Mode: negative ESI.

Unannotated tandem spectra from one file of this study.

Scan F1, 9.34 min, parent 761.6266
#Ion m/z,norm. int.
61.988,1000
761.628,174

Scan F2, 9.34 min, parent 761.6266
#Ion m/z,norm. int.
61.988,1000
761.628,165

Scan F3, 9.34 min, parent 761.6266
#Ion m/z,norm. int.
61.988,1000
761.628,147

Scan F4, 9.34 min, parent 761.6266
#Ion m/z,norm. int.
61.988,1000
761.629,187

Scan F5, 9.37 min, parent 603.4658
#Ion m/z,norm. int.
115.921,1000
116.928,640
603.465,469
99.926,253
134.895,225
144.923,204
112.986,152
116.921,121
135.971,101
100.934,95
117.929,77
317.030,72
136.892,69
139.002,56
113.926,52
106.041,48
182.989,40

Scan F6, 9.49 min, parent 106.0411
#Ion m/z,norm. int.
106.041,1000

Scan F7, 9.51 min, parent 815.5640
#Ion m/z,norm. int.
815.565,1000

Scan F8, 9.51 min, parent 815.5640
#Ion m/z,norm. int.
815.565,1000
769.604,356

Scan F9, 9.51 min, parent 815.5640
#Ion m/z,norm. int.
815.567,1000
769.604,528

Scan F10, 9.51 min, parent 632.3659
#Ion m/z,norm. int.
96.960,1000

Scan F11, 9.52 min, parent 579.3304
#Ion m/z,norm. int.
579.330,1000

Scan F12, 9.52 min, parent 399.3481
#Ion m/z,norm. int.
399.348,1000
72.993,266

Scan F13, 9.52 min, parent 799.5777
#Ion m/z,norm. int.
798.574,1000
799.577,610

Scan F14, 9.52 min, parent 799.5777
#Ion m/z,norm. int.
753.572,1000
754.585,356

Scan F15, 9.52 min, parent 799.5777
#Ion m/z,norm. int.
754.585,1000
753.573,933

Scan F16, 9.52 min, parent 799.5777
#Ion m/z,norm. int.
753.572,1000
754.583,223

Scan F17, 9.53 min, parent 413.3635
#Ion m/z,norm. int.
413.363,1000
72.993,127

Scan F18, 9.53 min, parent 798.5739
#Ion m/z,norm. int.
798.574,1000

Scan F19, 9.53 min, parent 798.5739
#Ion m/z,norm. int.
752.569,1000
798.577,122

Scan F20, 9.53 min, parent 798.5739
#Ion m/z,norm. int.
752.569,1000
798.570,64

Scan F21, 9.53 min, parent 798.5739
#Ion m/z,norm. int.
752.569,1000

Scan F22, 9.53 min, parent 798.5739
#Ion m/z,norm. int.
752.569,1000
798.572,122

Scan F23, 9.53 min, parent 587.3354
#Ion m/z,norm. int.
115.921,1000
116.928,595
579.330,359
99.926,232
144.923,193
112.986,150
134.895,146
135.971,146
106.041,128
580.334,112
116.921,111
563.336,110
100.934,92
139.002,74
117.929,74
83.025,49
96.960,48
113.926,48
107.036,47
587.335,46
561.320,43
136.891,41

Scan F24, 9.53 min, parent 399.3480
#Ion m/z,norm. int.
134.895,1000
115.921,873
116.928,596
136.892,338
99.926,231
144.923,175
112.986,151
100.934,147
135.895,118
150.890,107
116.921,103
399.348,85
118.900,75
113.003,72
117.929,70
139.002,65
135.971,61
132.900,50
146.966,47
113.926,44
132.868,40

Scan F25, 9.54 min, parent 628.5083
#Ion m/z,norm. int.
628.508,1000
592.532,132

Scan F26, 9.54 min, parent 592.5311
#Ion m/z,norm. int.
592.532,1000
253.254,104

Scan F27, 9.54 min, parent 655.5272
#Ion m/z,norm. int.
61.988,1000

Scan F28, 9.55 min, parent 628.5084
#Ion m/z,norm. int.
592.531,1000
628.503,404

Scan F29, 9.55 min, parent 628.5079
#Ion m/z,norm. int.
628.508,1000
592.531,114

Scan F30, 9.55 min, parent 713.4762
#Ion m/z,norm. int.
713.476,1000

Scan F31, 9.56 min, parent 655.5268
#Ion m/z,norm. int.
61.988,1000

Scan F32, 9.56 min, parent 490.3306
#Ion m/z,norm. int.
490.332,1000
454.355,307

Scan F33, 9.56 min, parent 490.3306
#Ion m/z,norm. int.
490.332,1000
454.355,354

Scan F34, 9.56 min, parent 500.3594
#Ion m/z,norm. int.
500.360,1000

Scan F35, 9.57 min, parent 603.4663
#Ion m/z,norm. int.
603.467,1000

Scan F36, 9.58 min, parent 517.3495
#Ion m/z,norm. int.
61.988,1000

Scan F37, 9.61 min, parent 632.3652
#Ion m/z,norm. int.
115.921,1000
134.895,789
116.928,664
628.508,486
517.349,353
99.926,263
136.892,261
629.511,205
144.923,194
112.986,188
592.531,186
630.505,168
100.934,150
317.030,140
116.921,115
518.353,105
632.365,97
490.331,91
135.895,89
135.971,88
150.889,87
500.359,82
117.929,79
593.534,77
139.002,76
399.348,73
146.966,65
113.003,60

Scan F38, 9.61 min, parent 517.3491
#Ion m/z,norm. int.
61.988,1000

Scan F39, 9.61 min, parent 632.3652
#Ion m/z,norm. int.
632.365,1000

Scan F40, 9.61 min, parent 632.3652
#Ion m/z,norm. int.
61.988,1000

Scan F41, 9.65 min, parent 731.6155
#Ion m/z,norm. int.
731.616,1000

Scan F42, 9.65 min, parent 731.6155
#Ion m/z,norm. int.
61.988,1000
731.617,111

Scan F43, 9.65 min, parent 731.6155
#Ion m/z,norm. int.
61.988,1000
731.618,113

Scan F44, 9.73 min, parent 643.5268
#Ion m/z,norm. int.
643.527,1000

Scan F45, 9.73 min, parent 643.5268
#Ion m/z,norm. int.
61.988,1000

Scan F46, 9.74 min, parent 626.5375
#Ion m/z,norm. int.
626.537,1000

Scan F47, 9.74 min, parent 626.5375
#Ion m/z,norm. int.
580.531,1000

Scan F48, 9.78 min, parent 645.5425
#Ion m/z,norm. int.
645.543,1000

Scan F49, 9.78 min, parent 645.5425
#Ion m/z,norm. int.
61.988,1000

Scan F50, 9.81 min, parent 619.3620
#Ion m/z,norm. int.
619.362,1000

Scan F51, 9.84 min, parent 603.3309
#Ion m/z,norm. int.
603.331,1000
